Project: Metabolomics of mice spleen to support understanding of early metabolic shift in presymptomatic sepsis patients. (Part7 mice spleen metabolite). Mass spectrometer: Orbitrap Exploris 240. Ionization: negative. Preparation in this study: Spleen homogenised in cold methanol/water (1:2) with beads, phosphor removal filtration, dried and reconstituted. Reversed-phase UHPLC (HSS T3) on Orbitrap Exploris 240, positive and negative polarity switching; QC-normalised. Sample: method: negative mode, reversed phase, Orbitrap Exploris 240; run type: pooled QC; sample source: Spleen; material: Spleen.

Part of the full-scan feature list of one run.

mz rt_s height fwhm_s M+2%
725.408 396 1.0e5 3 -
371.040 396 8.9e4 3 -
359.140 396 8.5e4 3 -
279.148 396 6.7e4 3 -
335.065 396 6.3e4 3 -
376.070 396 6.3e4 3 -
495.048 396 5.9e4 3 -
187.007 396 5.9e4 2 -
456.081 396 5.4e4 3 -
286.177 396 5.1e5 3 -
343.096 396 3.0e5 3 -
413.204 396 2.9e5 3 -
311.159 396 2.5e5 3 -
333.068 396 2.3e5 3 -
645.811 396 1.9e5 3 -
456.294 396 1.9e5 3 -
345.096 396 1.5e5 3 -
369.044 396 1.4e5 3 -
660.373 396 1.3e5 2 -
379.146 396 1.2e5 3 -
342.088 396 1.2e5 3 -
489.027 396 1.0e5 3 -
384.099 396 1.0e5 3 -
544.372 396 1.0e5 3 -
386.099 396 9.6e4 3 -
112.988 396 7.5e4 3 -
485.224 396 7.3e4 4 -
400.170 396 6.8e4 3 -
401.071 396 6.2e4 3 -
392.049 396 5.5e4 4 -
479.190 397 3.6e5 3 -
462.200 397 2.2e5 3 -
452.171 397 2.1e5 3 -
366.146 397 1.9e5 3 -
416.194 397 1.8e5 3 -
475.177 397 1.7e5 3 -
272.162 397 1.2e5 3 -
485.259 397 9.3e4 3 -
517.196 398 1.8e5 3 -
519.208 398 1.7e5 3 -
314.209 398 1.0e5 3 -
467.260 398 1.0e5 3 -
350.185 398 7.9e4 2 -
378.203 398 7.3e4 3 -
439.179 398 7.2e4 3 -
428.202 398 5.6e4 2 -
555.315 398 1.6e5 4 -
441.191 398 9.3e4 3 -
259.130 399 3.7e5 5 -
390.204 399 2.6e5 5 -
373.123 399 1.3e5 3 -
827.394 399 5.5e4 3 -
326.209 400 5.1e5 3 -
292.130 400 2.7e5 3 -
428.288 400 2.3e5 3 -
279.084 400 2.2e5 3 -
334.123 400 2.2e5 3 -
360.196 400 2.1e5 3 -
316.188 400 2.0e5 3 -
440.202 400 1.6e5 3 -
547.274 400 1.0e5 3 -
414.186 400 9.6e4 3 -
159.066 400 9.5e4 3 -
260.104 400 8.0e4 3 -
474.189 400 7.4e4 3 -
430.181 400 6.8e4 2 -
391.220 400 3.4e5 3 -
241.119 400 2.4e5 3 -
598.271 400 1.9e5 3 -
520.255 400 1.5e5 3 -
396.212 400 1.4e5 3 -
380.230 400 1.2e5 5 -
454.097 400 1.1e5 3 -
904.959 400 1.0e5 3 -
428.149 400 1.0e5 3 -
441.236 400 1.0e5 3 -
464.199 400 9.6e4 3 -
418.120 400 9.2e4 3 -
590.357 400 7.2e4 3 -
387.207 400 7.0e4 3 -
573.764 400 5.8e4 3 -
464.126 400 5.7e4 3 -
543.261 400 5.6e4 3 -
456.095 400 5.6e4 3 -
564.266 400 5.5e4 4 -
792.474 400 5.4e4 5 -
954.803 401 2.2e5 3 -
916.460 401 1.8e5 3 -
344.183 401 1.0e5 7 -
211.018 401 5.6e4 3 -
378.065 402 3.5e5 3 -
357.164 402 1.9e5 3 -
343.096 402 1.5e5 3 -
311.159 402 1.1e5 3 -
225.008 402 1.1e5 5 -
883.936 402 1.1e5 3 -
368.036 402 9.0e4 3 -
379.146 402 6.5e4 3 -
515.233 402 5.8e4 3 -
342.088 402 5.6e4 3 -
